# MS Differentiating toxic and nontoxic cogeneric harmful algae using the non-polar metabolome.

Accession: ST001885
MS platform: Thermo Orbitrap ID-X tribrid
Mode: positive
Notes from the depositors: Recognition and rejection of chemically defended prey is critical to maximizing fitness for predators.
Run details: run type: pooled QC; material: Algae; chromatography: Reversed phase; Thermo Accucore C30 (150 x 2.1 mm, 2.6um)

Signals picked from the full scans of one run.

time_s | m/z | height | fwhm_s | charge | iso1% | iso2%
395 | 852.671 | 6.3e5 | 4 | 1 | 65 | -
396 | 885.600 | 2.9e6 | 4 | 1 | 72 | 19
396 | 703.564 | 1.2e6 | 3 | 1 | 48 | -
396 | 492.405 | 1.2e6 | 12 | - | - | -
396 | 675.604 | 6.3e5 | 3 | 1 | 51 | -
396 | 932.695 | 5.4e5 | 4 | 1 | 56 | -
396 | 1142.787 | 5.4e5 | 3 | 1 | 96 | -
396 | 804.614 | 4.5e6 | 3 | 1 | 46 | 11
396 | 1000.817 | 4.0e6 | 3 | 1 | 70 | 22
396 | 944.755 | 2.2e6 | 3 | 1 | 56 | 20
396 | 921.679 | 1.3e6 | 3 | 1 | 59 | 18
396 | 942.739 | 9.3e5 | 9 | 1 | 46 | -
396 | 762.625 | 6.9e5 | 5 | 1 | 41 | -
396 | 948.728 | 5.4e5 | 3 | - | - | -
397 | 856.645 | 9.2e5 | 4 | 1 | 62 | -
397 | 832.645 | 6.7e5 | 3 | 1 | 64 | -
397 | 568.530 | 2.4e6 | 4 | 1 | 38 | 7
397 | 596.561 | 1.6e6 | 4 | 1 | 38 | -
397 | 1194.785 | 1.6e6 | 4 | 1 | 63 | 25
397 | 638.608 | 1.6e6 | 4 | 1 | 50 | 10
397 | 748.567 | 9.5e5 | 4 | 1 | 59 | 19
397 | 652.624 | 9.0e5 | 4 | - | - | -
397 | 808.095 | 6.9e5 | 3 | 2 | 49 | -
397 | 977.684 | 6.3e5 | 5 | 1 | 62 | -
398 | 551.503 | 2.5e6 | 4 | 1 | 34 | -
398 | 573.485 | 5.6e5 | 4 | 1 | 40 | -
398 | 971.695 | 2.1e6 | 3 | 1 | 70 | 23
398 | 928.760 | 1.3e6 | 3 | - | - | -
399 | 886.713 | 2.1e6 | 4 | 1 | 64 | 21
399 | 1020.786 | 1.6e6 | 3 | 1 | 68 | -
399 | 1369.821 | 1.4e6 | 3 | 1 | 77 | 31
399 | 822.682 | 1.0e6 | 4 | 1 | 68 | -
399 | 997.710 | 8.6e5 | 3 | 1 | 68 | -
399 | 883.643 | 6.6e5 | 3 | 1 | 61 | -
399 | 807.593 | 5.6e5 | 4 | - | - | -
399 | 1076.849 | 3.7e6 | 3 | 1 | 72 | 31
399 | 798.640 | 2.9e6 | 4 | 1 | 61 | 18
399 | 1582.138 | 1.5e6 | 3 | 1 | 102 | 51
399 | 1386.848 | 1.2e6 | 3 | 1 | 61 | 29
399 | 1000.760 | 1.2e6 | 7 | 1 | 62 | 15
399 | 1250.917 | 8.5e5 | 3 | 1 | 86 | 29
399 | 877.675 | 8.5e5 | 14 | - | - | -
399 | 854.687 | 8.4e5 | 6 | 1 | 60 | -
399 | 903.563 | 7.7e5 | 4 | 1 | 69 | -
399 | 688.609 | 5.9e5 | 4 | - | - | -
400 | 972.729 | 4.0e6 | 8 | 1 | 64 | 16
400 | 878.687 | 3.9e6 | 7 | 1 | 72 | 16
400 | 946.713 | 2.1e6 | 5 | 1 | 56 | -
400 | 1099.709 | 1.5e6 | 3 | 1 | 72 | 28
400 | 898.714 | 1.1e6 | 8 | 1 | 81 | 61
400 | 862.713 | 9.9e5 | 3 | 1 | 63 | -
400 | 932.733 | 8.9e5 | 4 | - | - | -
400 | 920.698 | 8.7e5 | 4 | - | - | -
400 | 1144.802 | 8.3e5 | 2 | 1 | 80 | -
400 | 906.776 | 7.5e5 | 3 | 1 | 57 | -
400 | 618.525 | 7.4e5 | 3 | 1 | 46 | -
400 | 1148.870 | 6.0e5 | 3 | 1 | 74 | -
400 | 818.630 | 5.6e5 | 6 | - | - | -
400 | 1121.691 | 5.5e5 | 4 | 1 | 47 | -
401 | 904.703 | 3.1e6 | 13 | 1 | 62 | -
401 | 800.604 | 2.6e6 | 2 | 1 | 51 | 22
401 | 956.734 | 1.9e6 | 5 | 1 | 78 | -
401 | 924.729 | 1.5e6 | 13 | 1 | 65 | -
401 | 1599.084 | 9.3e5 | 3 | 1 | 116 | 68
401 | 814.619 | 9.2e5 | 4 | 1 | 41 | -
401 | 928.703 | 9.0e5 | 10 | 1 | 63 | -
401 | 772.573 | 8.7e5 | 3 | - | - | -
401 | 1092.771 | 8.2e5 | 3 | 1 | 72 | -
401 | 974.781 | 5.5e5 | 12 | 1 | 90 | -
401 | 914.723 | 5.4e5 | 2 | - | - | -
401 | 998.744 | 5.4e5 | 9 | 1 | 65 | -
401 | 934.692 | 2.7e6 | 3 | 1 | 74 | -
401 | 1120.769 | 1.6e6 | 4 | 1 | 72 | -
401 | 598.577 | 1.6e6 | 3 | 1 | 41 | -
401 | 740.640 | 8.3e5 | 3 | - | - | -
401 | 688.588 | 7.4e5 | 4 | 1 | 50 | -
401 | 766.656 | 7.2e5 | 3 | 1 | 32 | 33
401 | 858.661 | 7.2e5 | 4 | - | - | -
401 | 751.562 | 6.5e5 | 4 | - | - | -
402 | 1204.314 | 3.7e6 | 6 | 1 | 111 | 104
402 | 478.389 | 2.7e6 | 11 | 1 | 33 | -
402 | 910.692 | 2.4e6 | 3 | 1 | 62 | -
402 | 976.739 | 2.2e6 | 3 | 1 | 77 | -
402 | 911.617 | 1.7e6 | 3 | 1 | 59 | -
402 | 990.755 | 1.6e6 | 3 | 1 | 65 | -
402 | 966.755 | 1.6e6 | 3 | - | - | -
402 | 933.270 | 1.3e6 | 2 | 1 | 85 | -
402 | 1471.434 | 8.8e5 | 2 | 1 | 106 | 72
402 | 806.687 | 8.2e5 | 5 | 1 | 65 | -
402 | 1512.480 | 8.0e5 | 2 | 1 | 129 | -
402 | 934.291 | 7.9e5 | 2 | - | - | -
402 | 1469.413 | 7.2e5 | 2 | 1 | 98 | -
402 | 994.722 | 7.0e5 | 5 | 1 | 84 | 45
402 | 894.661 | 2.4e6 | 3 | 1 | 51 | 20
402 | 954.718 | 9.2e5 | 9 | 1 | 91 | -
403 | 806.630 | 2.1e6 | 4 | 1 | 59 | -
403 | 742.598 | 5.5e5 | 4 | 1 | 76 | -
403 | 948.729 | 2.4e6 | 8 | 1 | 57 | -
403 | 1333.916 | 9.3e5 | 2 | - | - | -
403 | 1777.356 | 7.8e5 | 4 | - | - | -
404 | 782.645 | 1.2e6 | 5 | 1 | 57 | -
404 | 1289.865 | 1.0e6 | 3 | 1 | 59 | -
404 | 1800.293 | 9.7e5 | 3 | 1 | 56 | -
404 | 1825.454 | 9.4e5 | 2 | 1 | 71 | -
404 | 856.645 | 9.1e5 | 6 | 1 | 74 | -
404 | 1138.834 | 9.1e5 | 3 | 1 | 70 | -
404 | 932.732 | 9.0e5 | 2 | - | - | -
404 | 1146.346 | 6.5e5 | 3 | - | - | -
404 | 1027.779 | 6.4e5 | 4 | 1 | 33 | -
404 | 593.598 | 3.9e6 | 4 | 1 | 35 | 6
404 | 1118.787 | 2.7e6 | 3 | 1 | 92 | 33
404 | 680.703 | 2.0e6 | 4 | 1 | 65 | -
404 | 694.719 | 1.9e6 | 4 | 1 | 48 | 19
404 | 977.821 | 1.8e6 | 4 | 1 | 43 | -
404 | 1761.403 | 1.3e6 | 3 | 1 | 126 | 84
404 | 1787.419 | 1.2e6 | 2 | 1 | 95 | 75
404 | 1122.785 | 5.9e5 | 4 | - | - | -
405 | 936.786 | 4.2e6 | 4 | 1 | 60 | 22
405 | 950.802 | 3.7e6 | 4 | 1 | 46 | 24
405 | 872.698 | 1.5e6 | 8 | 1 | 56 | 21
405 | 664.588 | 9.2e5 | 3 | - | - | -
405 | 920.754 | 8.9e5 | 2 | 1 | 59 | -
405 | 1047.818 | 7.4e5 | 3 | 1 | 91 | -
405 | 665.591 | 6.7e5 | 2 | - | - | -
405 | 812.698 | 3.1e6 | 4 | 1 | 55 | 14
405 | 1778.359 | 8.2e5 | 4 | - | - | -
405 | 969.759 | 6.7e5 | 7 | - | - | -
405 | 1150.886 | 5.7e5 | 4 | - | - | -
406 | 910.693 | 3.5e6 | 2 | 1 | 80 | -
406 | 976.818 | 3.1e6 | 4 | - | - | -
406 | 887.616 | 3.0e6 | 3 | 1 | 59 | -
406 | 881.706 | 1.6e6 | 8 | 1 | 54 | -
406 | 880.724 | 1.1e6 | 4 | 1 | 50 | 84
406 | 804.672 | 9.6e5 | 5 | 1 | 68 | -
406 | 909.737 | 8.6e5 | 6 | - | - | -
406 | 1004.791 | 7.5e5 | 3 | 1 | 76 | -
406 | 802.656 | 6.6e5 | 6 | - | - | -
406 | 938.722 | 6.6e5 | 2 | 1 | 54 | -
407 | 870.661 | 2.4e6 | 4 | 1 | 80 | -
407 | 1797.303 | 1.4e6 | 3 | 1 | 93 | 73
407 | 906.740 | 1.3e6 | 4 | 1 | 75 | -
407 | 1382.928 | 1.3e6 | 4 | 1 | 100 | 34
407 | 854.687 | 9.7e5 | 7 | - | - | -
407 | 1120.802 | 6.5e5 | 3 | 1 | 93 | -
407 | 900.729 | 2.4e6 | 6 | 1 | 69 | -
407 | 1332.913 | 9.3e5 | 4 | - | - | -
407 | 844.645 | 7.7e5 | 5 | 1 | 61 | -
407 | 1546.453 | 7.4e5 | 4 | 1 | 99 | 91
407 | 780.671 | 7.3e5 | 2 | - | - | -
407 | 950.781 | 6.3e5 | 7 | 1 | 48 | -
408 | 974.744 | 2.9e6 | 6 | 1 | 67 | -
408 | 1847.319 | 2.8e6 | 3 | 1 | 125 | 86
408 | 880.703 | 2.7e6 | 8 | - | - | -
408 | 978.755 | 2.4e6 | 4 | 1 | 75 | 29
408 | 959.687 | 2.2e6 | 3 | 1 | 73 | 15
408 | 856.703 | 2.1e6 | 4 | - | - | -
408 | 988.818 | 1.9e6 | 4 | 1 | 74 | 28
408 | 992.770 | 1.7e6 | 3 | 1 | 79 | -
408 | 173.449 | 1.2e6 | 9 | - | - | -
408 | 1586.499 | 1.2e6 | 3 | 1 | 145 | -
408 | 1852.275 | 1.0e6 | 3 | 1 | 64 | -
408 | 764.574 | 8.4e5 | 6 | - | - | -
408 | 1282.897 | 7.2e5 | 2 | 1 | 63 | -
408 | 877.733 | 7.1e5 | 3 | - | - | -
408 | 1543.431 | 6.7e5 | 3 | 1 | 103 | -
408 | 918.740 | 3.8e6 | 4 | 1 | 62 | -
408 | 896.677 | 1.8e6 | 7 | 1 | 72 | -
408 | 915.748 | 1.7e6 | 3 | 1 | 38 | -
408 | 988.739 | 1.6e6 | 4 | 1 | 66 | -
408 | 1014.833 | 1.4e6 | 3 | 1 | 86 | -
408 | 508.545 | 1.3e6 | 2 | 1 | 31 | -
408 | 1192.932 | 1.2e6 | 3 | 1 | 74 | -
408 | 848.698 | 9.5e5 | 4 | 1 | 55 | -
408 | 913.632 | 8.1e5 | 4 | 1 | 60 | -
408 | 874.713 | 7.9e5 | 10 | - | - | -
408 | 976.797 | 7.4e5 | 7 | 1 | 65 | -
408 | 1028.849 | 7.0e5 | 3 | 1 | 89 | -
408 | 1254.866 | 7.0e5 | 3 | 1 | 50 | -
408 | 974.723 | 6.9e5 | 3 | 1 | 71 | -
408 | 958.692 | 6.8e5 | 4 | - | - | -
408 | 1350.410 | 6.5e5 | 3 | - | - | -
408 | 740.640 | 6.2e5 | 4 | 1 | 49 | -
408 | 1026.812 | 6.0e5 | 5 | - | - | -
409 | 926.745 | 4.3e6 | 4 | 1 | 63 | 24
409 | 944.755 | 2.1e6 | 3 | 1 | 64 | -
409 | 1232.964 | 1.5e6 | 3 | 1 | 66 | 29
409 | 1000.796 | 9.1e5 | 6 | 1 | 72 | -
409 | 458.420 | 6.7e5 | 25 | - | - | -
409 | 1305.344 | 5.4e5 | 4 | 1 | 96 | 68
409 | 1170.818 | 3.4e6 | 3 | 1 | 74 | 33
409 | 1064.849 | 2.0e6 | 4 | 1 | 66 | 24
409 | 1149.758 | 1.7e6 | 4 | 1 | 69 | 35
409 | 917.579 | 1.1e6 | 6 | 1 | 72 | -
409 | 808.645 | 1.0e6 | 3 | - | - | -
409 | 1009.769 | 6.4e5 | 3 | - | - | -
409 | 847.646 | 5.8e5 | 3 | - | - | -
409 | 822.719 | 5.8e5 | 4 | 1 | 68 | -
410 | 906.719 | 4.6e6 | 7 | 1 | 78 | 15
410 | 930.719 | 4.5e6 | 8 | 1 | 67 | -
410 | 994.771 | 3.1e6 | 4 | 1 | 76 | 28
